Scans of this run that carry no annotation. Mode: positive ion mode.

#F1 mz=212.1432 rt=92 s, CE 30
m/e, int
212.143, 1.00
89.060, 0.33
195.123, 0.31
133.086, 0.19
77.077, 0.08
186.922, 0.07
192.895, 0.07
98.095, 0.07

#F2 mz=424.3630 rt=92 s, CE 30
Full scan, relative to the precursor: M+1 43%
m/e, int
211.009, 1.00
302.796, 0.21
211.001, 0.16
211.021, 0.15
234.055, 0.11
240.766, 0.10
72.065, 0.09
56.070, 0.08

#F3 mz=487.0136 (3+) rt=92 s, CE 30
m/e, int
213.679, 1.00
487.015, 0.64
1073.969, 0.44
825.027, 0.43
1424.311, 0.42
288.918, 0.42
1321.612, 0.41
173.308, 0.41
1431.003, 0.40
144.366, 0.40

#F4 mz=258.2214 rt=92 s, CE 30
m/e, int
258.221, 1.00
213.258, 0.43
74.097, 0.14
153.160, 0.10
148.893, 0.10
154.862, 0.08

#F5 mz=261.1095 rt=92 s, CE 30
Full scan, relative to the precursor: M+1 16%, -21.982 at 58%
m/e, int
261.110, 1.00
123.928, 0.69
221.903, 0.66
58.894, 0.61

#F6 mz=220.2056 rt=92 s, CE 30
m/e, int
220.206, 1.00
214.922, 0.30
61.986, 0.10
198.094, 0.08
86.060, 0.08

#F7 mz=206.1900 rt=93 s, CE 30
m/e, int
206.190, 1.00
183.038, 0.11
65.040, 0.08
65.891, 0.07

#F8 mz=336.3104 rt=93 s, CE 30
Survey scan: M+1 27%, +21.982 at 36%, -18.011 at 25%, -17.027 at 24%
m/e, int
212.877, 1.00
151.096, 0.36
302.789, 0.35
70.924, 0.20
71.893, 0.16
273.793, 0.15
62.013, 0.15

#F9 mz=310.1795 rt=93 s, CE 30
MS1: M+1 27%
m/e, int
310.180, 1.00
228.102, 0.30
127.853, 0.22
69.964, 0.21

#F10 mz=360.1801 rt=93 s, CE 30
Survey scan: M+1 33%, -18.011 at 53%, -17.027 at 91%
m/e, int
211.798, 1.00
163.075, 0.45
302.791, 0.36
62.038, 0.21
245.066, 0.17
321.289, 0.17
348.275, 0.14
94.015, 0.14

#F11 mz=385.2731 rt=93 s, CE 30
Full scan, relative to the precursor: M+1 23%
m/e, int
302.795, 1.00
146.092, 0.53
227.960, 0.52
282.085, 0.49
247.178, 0.48
96.014, 0.43

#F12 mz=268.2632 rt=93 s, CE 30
m/e, int
98.984, 1.00
212.094, 0.95
268.263, 0.73
73.029, 0.16
231.138, 0.15
212.084, 0.13
247.217, 0.12
165.068, 0.11
254.972, 0.11
68.086, 0.11

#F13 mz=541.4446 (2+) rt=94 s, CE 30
m/e, int
212.346, 1.00
184.073, 0.99
302.788, 0.27
598.314, 0.19
869.950, 0.19
967.012, 0.19
251.095, 0.19
865.693, 0.18
168.278, 0.18
736.802, 0.18

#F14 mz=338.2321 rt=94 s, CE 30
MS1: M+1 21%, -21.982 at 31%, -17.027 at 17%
m/e, int
211.873, 1.00
60.081, 0.52
302.798, 0.23
62.037, 0.18
332.224, 0.16
114.866, 0.16
143.096, 0.15
51.896, 0.13

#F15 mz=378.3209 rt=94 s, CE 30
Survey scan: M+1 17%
m/e, int
73.065, 1.00
215.028, 0.66
61.985, 0.39
318.269, 0.36
194.935, 0.35
356.898, 0.34
183.081, 0.34
302.796, 0.32
80.959, 0.31
242.155, 0.31

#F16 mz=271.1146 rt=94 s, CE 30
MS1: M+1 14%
m/e, int
271.115, 1.00
254.112, 0.74
253.159, 0.26
74.045, 0.21
117.898, 0.21
211.763, 0.21
65.917, 0.18

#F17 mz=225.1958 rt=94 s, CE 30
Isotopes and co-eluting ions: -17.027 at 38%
m/e, int
225.195, 1.00
214.602, 0.89
56.990, 0.23
65.676, 0.22
69.331, 0.21
59.303, 0.19
100.149, 0.19
142.518, 0.19
88.597, 0.18
163.091, 0.18

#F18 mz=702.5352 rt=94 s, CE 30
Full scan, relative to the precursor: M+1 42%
m/e, int
211.023, 1.00
89.060, 0.80
133.086, 0.66
302.794, 0.34
211.035, 0.24
504.806, 0.16
316.788, 0.14
339.984, 0.13
181.011, 0.13
352.370, 0.13

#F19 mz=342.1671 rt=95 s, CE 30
m/e, int
301.140, 1.00
87.884, 0.22
101.944, 0.20
74.097, 0.19
94.061, 0.19
78.992, 0.18

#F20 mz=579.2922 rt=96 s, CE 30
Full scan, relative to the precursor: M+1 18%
m/e, int
301.140, 1.00
302.782, 0.96
276.041, 0.92
242.181, 0.86

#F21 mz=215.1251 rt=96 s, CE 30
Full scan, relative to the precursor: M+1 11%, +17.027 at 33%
m/e, int
215.125, 1.00
92.863, 0.17
164.991, 0.16
135.012, 0.14

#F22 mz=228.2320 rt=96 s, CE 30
m/e, int
228.232, 1.00
163.965, 0.36
62.089, 0.22
84.960, 0.17
205.040, 0.15
78.991, 0.13
110.065, 0.11
193.984, 0.11
143.996, 0.11
100.095, 0.11

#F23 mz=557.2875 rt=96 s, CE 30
m/e, int
89.060, 1.00
133.086, 0.94
302.799, 0.86
293.334, 0.83
93.915, 0.82
99.061, 0.80
183.013, 0.70
70.985, 0.68
51.971, 0.63
50.001, 0.63

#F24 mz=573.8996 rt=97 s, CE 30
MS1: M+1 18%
m/e, int
211.957, 1.00
302.789, 0.32
211.945, 0.32
69.008, 0.18
218.809, 0.18
146.173, 0.17
114.069, 0.16
182.228, 0.16
202.841, 0.16
121.140, 0.16

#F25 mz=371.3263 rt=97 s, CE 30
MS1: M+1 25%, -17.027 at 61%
m/e, int
268.262, 1.00
302.800, 0.27
302.783, 0.22
298.185, 0.18
258.049, 0.18
244.273, 0.17

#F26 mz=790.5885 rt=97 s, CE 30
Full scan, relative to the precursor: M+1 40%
m/e, int
89.060, 1.00
133.086, 0.67
508.314, 0.48
102.042, 0.35
357.821, 0.34
72.888, 0.33
744.461, 0.33
451.063, 0.33
210.787, 0.31
215.797, 0.31

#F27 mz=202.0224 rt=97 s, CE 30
m/e, int
179.006, 1.00
167.106, 0.34
185.081, 0.23
202.022, 0.17
149.096, 0.15
170.117, 0.14
96.109, 0.12

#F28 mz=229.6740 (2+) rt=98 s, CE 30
m/e, int
229.674, 1.00
213.461, 0.21
213.449, 0.11
53.524, 0.08
110.292, 0.08
126.269, 0.08
302.793, 0.08
212.218, 0.07
97.270, 0.07
217.137, 0.07

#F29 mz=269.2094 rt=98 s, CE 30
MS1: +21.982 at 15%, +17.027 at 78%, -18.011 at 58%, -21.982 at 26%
m/e, int
269.209, 1.00
221.068, 0.79
116.140, 0.77
51.981, 0.73
190.961, 0.72
228.232, 0.70
99.946, 0.66
82.080, 0.65
56.945, 0.56

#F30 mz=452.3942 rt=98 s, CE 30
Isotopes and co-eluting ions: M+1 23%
m/e, int
302.782, 1.00
302.802, 0.86
89.060, 0.78
133.086, 0.55
240.224, 0.49
289.291, 0.48
127.071, 0.46
60.060, 0.45
112.083, 0.40

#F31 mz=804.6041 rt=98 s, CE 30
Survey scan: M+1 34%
m/e, int
89.060, 1.00
302.789, 0.99
744.353, 0.77
120.894, 0.71
367.005, 0.66
94.057, 0.64
309.041, 0.64
422.441, 0.62

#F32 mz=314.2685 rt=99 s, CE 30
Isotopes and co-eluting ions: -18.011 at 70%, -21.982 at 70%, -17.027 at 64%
m/e, int
302.791, 1.00
278.316, 0.58
62.076, 0.57
285.126, 0.52

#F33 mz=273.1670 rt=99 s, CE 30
m/e, int
273.167, 1.00
255.174, 0.18
241.243, 0.17
65.892, 0.13

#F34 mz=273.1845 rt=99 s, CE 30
m/e, int
273.185, 1.00
214.261, 0.77
255.173, 0.29
246.202, 0.20
156.960, 0.19
119.912, 0.19
74.006, 0.18
58.992, 0.17

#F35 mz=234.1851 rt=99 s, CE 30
m/e, int
234.185, 1.00
213.915, 0.17
213.903, 0.16
188.091, 0.15
73.029, 0.12
61.996, 0.09
105.972, 0.08
133.018, 0.08
94.074, 0.08
139.082, 0.08

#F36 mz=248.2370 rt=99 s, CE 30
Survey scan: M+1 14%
m/e, int
210.961, 1.00
248.237, 0.90
210.949, 0.23
62.070, 0.12
245.827, 0.10
140.140, 0.09
122.156, 0.09

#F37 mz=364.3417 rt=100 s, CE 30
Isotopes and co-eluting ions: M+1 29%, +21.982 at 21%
m/e, int
213.095, 1.00
213.108, 0.59
62.009, 0.31
254.264, 0.30
81.946, 0.28
63.074, 0.28
114.126, 0.28

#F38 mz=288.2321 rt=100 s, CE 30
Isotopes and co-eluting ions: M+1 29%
m/e, int
288.232, 1.00
213.149, 0.11
178.939, 0.11
225.865, 0.10
103.127, 0.10
72.881, 0.10
54.022, 0.09

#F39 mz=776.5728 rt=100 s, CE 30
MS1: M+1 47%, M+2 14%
m/e, int
89.060, 1.00
133.086, 0.81
302.786, 0.62
62.042, 0.46
576.397, 0.41
225.784, 0.40
429.688, 0.39
696.043, 0.37
274.812, 0.36

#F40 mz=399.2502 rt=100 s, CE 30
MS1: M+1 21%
m/e, int
302.784, 1.00
101.096, 0.40
63.939, 0.35
171.865, 0.33
273.166, 0.32
232.070, 0.32
235.276, 0.30
60.009, 0.30
198.033, 0.28

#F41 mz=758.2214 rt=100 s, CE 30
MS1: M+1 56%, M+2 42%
m/e, int
210.906, 1.00
302.790, 0.30
399.970, 0.12
62.073, 0.12
81.078, 0.10
365.817, 0.10
111.887, 0.10
359.844, 0.09
271.134, 0.09
349.296, 0.08

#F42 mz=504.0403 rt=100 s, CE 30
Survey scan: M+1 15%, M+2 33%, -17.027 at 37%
m/e, int
214.133, 1.00
487.016, 0.47
302.792, 0.35
61.994, 0.32
214.122, 0.26
463.280, 0.26
58.932, 0.23
359.089, 0.23
358.211, 0.23
384.767, 0.22

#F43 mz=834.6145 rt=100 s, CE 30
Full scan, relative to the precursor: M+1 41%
m/e, int
89.060, 1.00
214.997, 0.93
214.985, 0.60
691.370, 0.55
428.424, 0.48
185.917, 0.46
232.042, 0.43
232.139, 0.42
629.201, 0.42
171.107, 0.39

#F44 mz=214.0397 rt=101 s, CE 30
m/e, int
191.023, 1.00
214.039, 0.33
52.963, 0.17
90.947, 0.16

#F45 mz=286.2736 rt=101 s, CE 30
m/e, int
213.127, 1.00
213.140, 0.81
268.263, 0.72
249.204, 0.40
247.007, 0.36
251.201, 0.36
91.913, 0.33
94.945, 0.32

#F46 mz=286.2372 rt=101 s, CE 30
m/e, int
214.602, 1.00
268.263, 0.37
100.294, 0.25
153.301, 0.25
68.800, 0.24
107.622, 0.24
225.962, 0.23
111.780, 0.22
214.591, 0.21
81.471, 0.21

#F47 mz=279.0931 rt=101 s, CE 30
m/e, int
149.023, 1.00
279.093, 0.18
57.070, 0.05
209.081, 0.02

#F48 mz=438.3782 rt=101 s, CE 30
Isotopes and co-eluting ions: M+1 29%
m/e, int
302.782, 1.00
302.802, 0.72
89.060, 0.63
90.993, 0.45
133.086, 0.39
133.993, 0.35

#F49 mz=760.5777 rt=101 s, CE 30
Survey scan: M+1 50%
m/e, int
214.822, 1.00
89.060, 0.57
302.788, 0.55
619.185, 0.41
133.086, 0.40
65.914, 0.39
308.139, 0.38
71.070, 0.38
465.935, 0.37
381.330, 0.36

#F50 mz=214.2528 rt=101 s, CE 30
m/e, int
214.253, 1.00
191.024, 0.65
172.913, 0.14
56.071, 0.13
204.774, 0.13

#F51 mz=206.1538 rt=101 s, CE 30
m/e, int
206.154, 1.00
150.026, 0.10
131.926, 0.06
50.047, 0.06
202.790, 0.06
79.019, 0.06
50.946, 0.06
61.988, 0.06

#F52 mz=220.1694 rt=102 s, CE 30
m/e, int
220.169, 1.00
77.878, 0.10
147.134, 0.09
62.022, 0.09
55.895, 0.09

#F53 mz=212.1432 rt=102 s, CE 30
m/e, int
212.143, 1.00
89.060, 0.28
195.123, 0.20
133.086, 0.18
62.092, 0.09
99.888, 0.07
65.003, 0.07

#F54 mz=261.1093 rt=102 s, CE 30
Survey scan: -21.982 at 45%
m/e, int
212.858, 1.00
212.871, 0.35
261.111, 0.26
91.002, 0.26
57.029, 0.23
90.035, 0.22
120.875, 0.20

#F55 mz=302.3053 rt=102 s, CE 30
m/e, int
302.305, 1.00
212.567, 0.80
212.555, 0.50
74.297, 0.21
61.514, 0.21
82.786, 0.21
62.148, 0.20
180.189, 0.19
66.300, 0.19
61.799, 0.19

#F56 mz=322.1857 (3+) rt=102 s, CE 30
m/e, int
214.603, 1.00
262.151, 0.28
328.932, 0.27
302.798, 0.27
888.947, 0.26
228.676, 0.24
480.534, 0.23
491.069, 0.22
120.705, 0.21
79.313, 0.21

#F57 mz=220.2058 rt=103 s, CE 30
m/e, int
220.206, 1.00
214.918, 0.17
214.930, 0.13
62.892, 0.08
90.937, 0.08
122.104, 0.07

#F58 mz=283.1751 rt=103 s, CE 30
m/e, int
188.919, 1.00
89.060, 0.97
267.311, 0.84
216.952, 0.81

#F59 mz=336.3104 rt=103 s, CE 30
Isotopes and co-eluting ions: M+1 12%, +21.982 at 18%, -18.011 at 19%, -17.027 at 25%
m/e, int
215.092, 1.00
151.097, 0.45
302.793, 0.36
274.748, 0.34
267.289, 0.33
89.060, 0.33
212.122, 0.30
80.869, 0.30
226.919, 0.26

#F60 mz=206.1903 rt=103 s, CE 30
m/e, int
206.190, 1.00
63.052, 0.10
98.993, 0.09
78.961, 0.09
82.881, 0.09
183.038, 0.09
116.027, 0.09
81.097, 0.08
152.830, 0.08
88.869, 0.08

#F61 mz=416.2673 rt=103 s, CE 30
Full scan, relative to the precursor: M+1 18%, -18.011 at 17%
m/e, int
134.012, 1.00
206.177, 0.94
183.991, 0.76
243.770, 0.76
274.143, 0.75

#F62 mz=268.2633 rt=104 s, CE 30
m/e, int
268.263, 1.00
214.990, 0.85
73.029, 0.34
91.981, 0.28
244.895, 0.27
61.069, 0.27
136.114, 0.26
90.048, 0.26
80.892, 0.26
145.843, 0.26

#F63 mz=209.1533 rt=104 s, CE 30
m/e, int
209.154, 1.00
149.023, 0.77
84.960, 0.68
62.045, 0.36
143.997, 0.30
167.013, 0.27

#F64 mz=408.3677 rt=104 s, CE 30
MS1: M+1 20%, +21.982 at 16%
m/e, int
214.603, 1.00
273.968, 0.31
156.618, 0.30
92.627, 0.30
111.728, 0.28
129.802, 0.28
139.385, 0.27
68.164, 0.26
67.203, 0.25
95.777, 0.25

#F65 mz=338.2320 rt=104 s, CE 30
m/e, int
60.081, 1.00
165.868, 0.69
62.017, 0.67
69.015, 0.63
302.793, 0.61
303.287, 0.61
197.857, 0.60
97.985, 0.57
312.769, 0.56

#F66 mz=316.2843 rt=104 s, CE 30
m/e, int
113.089, 1.00
314.239, 0.89
58.090, 0.87
97.881, 0.79

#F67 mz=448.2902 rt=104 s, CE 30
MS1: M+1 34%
m/e, int
302.800, 1.00
302.781, 0.83
289.948, 0.51
62.085, 0.50
269.063, 0.46
354.007, 0.46
373.679, 0.45
286.934, 0.44
83.902, 0.43
315.252, 0.43

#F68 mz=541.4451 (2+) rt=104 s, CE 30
m/e, int
214.608, 1.00
133.086, 0.48
89.060, 0.40
1007.125, 0.32
944.373, 0.31
184.307, 0.30
86.232, 0.26
154.093, 0.25
151.395, 0.25
125.400, 0.24

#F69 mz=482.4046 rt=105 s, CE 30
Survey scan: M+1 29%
m/e, int
89.060, 1.00
133.086, 0.86
213.838, 0.60
213.850, 0.50
279.745, 0.33
258.230, 0.26
383.264, 0.26
141.851, 0.26
78.874, 0.25
298.198, 0.25

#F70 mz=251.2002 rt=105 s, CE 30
m/e, int
59.050, 1.00
72.901, 0.65
204.892, 0.59
55.001, 0.48
119.975, 0.41
137.060, 0.41

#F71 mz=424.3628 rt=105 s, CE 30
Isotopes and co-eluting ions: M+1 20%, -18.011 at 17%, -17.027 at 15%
m/e, int
214.905, 1.00
214.893, 0.86
412.823, 0.58
133.086, 0.55
142.024, 0.47
189.159, 0.47
158.193, 0.46
329.880, 0.43
253.315, 0.41
157.117, 0.39

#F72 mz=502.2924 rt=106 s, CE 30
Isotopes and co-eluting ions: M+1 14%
m/e, int
411.914, 1.00
302.793, 0.96
164.027, 0.88
287.988, 0.84
220.858, 0.84
262.111, 0.82
491.135, 0.79
199.243, 0.76
230.244, 0.73
144.173, 0.70

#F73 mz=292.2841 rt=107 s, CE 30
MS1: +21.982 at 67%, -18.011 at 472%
m/e, int
207.048, 1.00
211.824, 0.98
289.714, 0.98
204.187, 0.92
116.032, 0.91

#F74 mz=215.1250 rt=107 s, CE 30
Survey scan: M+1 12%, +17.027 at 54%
m/e, int
215.125, 1.00
197.242, 0.13
86.934, 0.13
151.112, 0.12
73.933, 0.11
110.077, 0.11
54.923, 0.11

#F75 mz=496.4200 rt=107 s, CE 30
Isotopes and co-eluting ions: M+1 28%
m/e, int
302.791, 1.00
89.060, 0.87
133.086, 0.82
68.045, 0.31
176.129, 0.31
182.920, 0.30
105.915, 0.26
68.952, 0.25

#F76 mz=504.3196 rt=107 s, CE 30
m/e, int
302.797, 1.00
487.013, 0.86
157.950, 0.76
127.856, 0.73
356.362, 0.69
62.049, 0.66
62.051, 0.65
307.244, 0.65
265.702, 0.62
220.765, 0.61

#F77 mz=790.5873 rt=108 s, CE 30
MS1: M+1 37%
m/e, int
89.060, 1.00
302.793, 0.69
133.086, 0.49
324.313, 0.34
612.728, 0.33
752.084, 0.32
561.433, 0.31
265.066, 0.29

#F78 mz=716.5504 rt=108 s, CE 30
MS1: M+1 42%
m/e, int
89.060, 1.00
133.086, 0.71
302.798, 0.35
111.879, 0.31
669.050, 0.30
302.165, 0.28
654.332, 0.27
532.980, 0.27
596.833, 0.27
311.021, 0.26

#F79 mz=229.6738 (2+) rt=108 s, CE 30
m/e, int
229.674, 1.00
212.694, 0.50
302.790, 0.12
193.660, 0.09
219.150, 0.09
61.794, 0.09
54.471, 0.08
64.597, 0.08
86.381, 0.08
145.217, 0.08

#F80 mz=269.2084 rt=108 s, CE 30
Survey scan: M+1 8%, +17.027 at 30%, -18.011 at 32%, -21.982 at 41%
m/e, int
269.208, 1.00
228.232, 0.34
130.106, 0.31
219.182, 0.29
97.886, 0.29

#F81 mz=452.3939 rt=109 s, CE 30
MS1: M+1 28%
m/e, int
302.787, 1.00
311.258, 0.97
82.996, 0.71
384.947, 0.70
354.041, 0.66

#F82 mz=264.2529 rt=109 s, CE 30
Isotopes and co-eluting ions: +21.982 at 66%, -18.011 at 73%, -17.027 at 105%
m/e, int
107.070, 1.00
89.060, 0.92
244.886, 0.79
230.131, 0.77
231.071, 0.73
261.718, 0.72
170.139, 0.69

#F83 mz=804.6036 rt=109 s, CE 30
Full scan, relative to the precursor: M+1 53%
m/e, int
133.086, 1.00
779.409, 0.92
261.260, 0.91
132.994, 0.82
246.851, 0.82
205.978, 0.80
83.928, 0.77
79.883, 0.70

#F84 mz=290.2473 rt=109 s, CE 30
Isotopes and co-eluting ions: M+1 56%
m/e, int
290.247, 1.00
215.026, 0.52
75.959, 0.15
239.759, 0.15
67.097, 0.14

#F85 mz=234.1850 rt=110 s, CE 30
m/e, int
234.185, 1.00
213.921, 0.32
216.138, 0.14
108.130, 0.09

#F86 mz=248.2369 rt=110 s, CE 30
m/e, int
248.237, 1.00
195.954, 0.18
211.156, 0.17
110.133, 0.16
64.906, 0.16
136.124, 0.14

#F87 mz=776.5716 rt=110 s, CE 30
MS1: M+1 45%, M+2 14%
m/e, int
89.060, 1.00
302.794, 0.82
133.086, 0.66
718.674, 0.55
204.848, 0.48
427.791, 0.47
540.371, 0.47

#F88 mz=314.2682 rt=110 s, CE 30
m/e, int
302.795, 1.00
265.756, 0.64
293.919, 0.58
165.969, 0.58
146.928, 0.52

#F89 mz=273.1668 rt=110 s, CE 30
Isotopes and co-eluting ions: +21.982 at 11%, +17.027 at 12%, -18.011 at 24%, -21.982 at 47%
m/e, int
273.167, 1.00
212.894, 0.57
76.882, 0.11
51.907, 0.11

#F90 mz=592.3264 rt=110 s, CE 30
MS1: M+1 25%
m/e, int
302.788, 1.00
391.382, 0.73
419.896, 0.66
509.910, 0.66
101.922, 0.59
133.065, 0.59
70.932, 0.59
54.913, 0.52
57.084, 0.50

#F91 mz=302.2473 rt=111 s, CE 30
m/e, int
302.247, 1.00
115.872, 0.13
230.261, 0.12
151.853, 0.12
273.700, 0.12
70.994, 0.12
213.771, 0.12

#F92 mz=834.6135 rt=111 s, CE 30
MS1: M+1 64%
m/e, int
89.060, 1.00
61.990, 0.52
754.118, 0.46
798.638, 0.46
240.183, 0.44
140.889, 0.43
178.919, 0.38
302.791, 0.37
115.044, 0.34

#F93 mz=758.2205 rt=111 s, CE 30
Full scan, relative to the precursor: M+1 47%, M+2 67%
m/e, int
215.235, 1.00
302.792, 0.37
368.913, 0.31
224.914, 0.30
532.190, 0.29
247.847, 0.29
215.825, 0.29
239.095, 0.29
106.130, 0.28
87.896, 0.27

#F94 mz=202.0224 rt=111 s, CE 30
m/e, int
179.006, 1.00
167.106, 0.32
202.022, 0.23
170.117, 0.19
149.096, 0.16
142.882, 0.14

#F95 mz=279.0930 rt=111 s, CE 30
m/e, int
279.093, 1.00
149.023, 0.35
250.278, 0.07
256.192, 0.07
86.873, 0.07
250.853, 0.07
95.042, 0.06
254.918, 0.06
130.032, 0.06
116.876, 0.06

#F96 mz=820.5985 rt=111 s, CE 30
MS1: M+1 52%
m/e, int
212.030, 1.00
302.793, 0.27
89.060, 0.23
62.032, 0.17
135.843, 0.17
406.147, 0.14
176.927, 0.13
70.002, 0.11

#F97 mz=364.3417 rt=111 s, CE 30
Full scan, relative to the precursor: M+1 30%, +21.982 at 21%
m/e, int
213.262, 1.00
317.060, 0.25
127.041, 0.23
255.248, 0.23
108.896, 0.23
201.976, 0.22
160.152, 0.21
330.700, 0.21
93.948, 0.20

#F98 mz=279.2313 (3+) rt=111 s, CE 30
m/e, int
149.023, 1.00
214.607, 0.66
302.793, 0.21
279.231, 0.18
96.645, 0.18
105.285, 0.18
412.318, 0.18
91.769, 0.17
806.973, 0.17
633.422, 0.17

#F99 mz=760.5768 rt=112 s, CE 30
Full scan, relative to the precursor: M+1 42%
m/e, int
302.789, 1.00
89.060, 0.76
133.086, 0.51
282.117, 0.47
188.842, 0.47
545.290, 0.39
215.234, 0.39
736.711, 0.37
136.833, 0.36
379.244, 0.36

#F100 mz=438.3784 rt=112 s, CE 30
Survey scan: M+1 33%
m/e, int
215.097, 1.00
89.060, 0.71
215.086, 0.40
96.046, 0.35
328.812, 0.31
327.047, 0.30
90.126, 0.30

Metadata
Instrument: Thermo Q Exactive HF-X Orbitrap
Study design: Hep3B liver cells expressing wild type or I148M mutant PNPLA3 were grown with or without oleic acid to study effects on the cellular lipidome. The design crosses genotype with oleic acid supplementation, with three biological replicates and technical injections each.
Method: data-dependent MS2, positive mode
Run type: pooled QC
Run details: material: Hep3B Cells; chromatography: Reversed phase; Thermo Accucore C30 (150 x 2.1mm,2.6um)
Study: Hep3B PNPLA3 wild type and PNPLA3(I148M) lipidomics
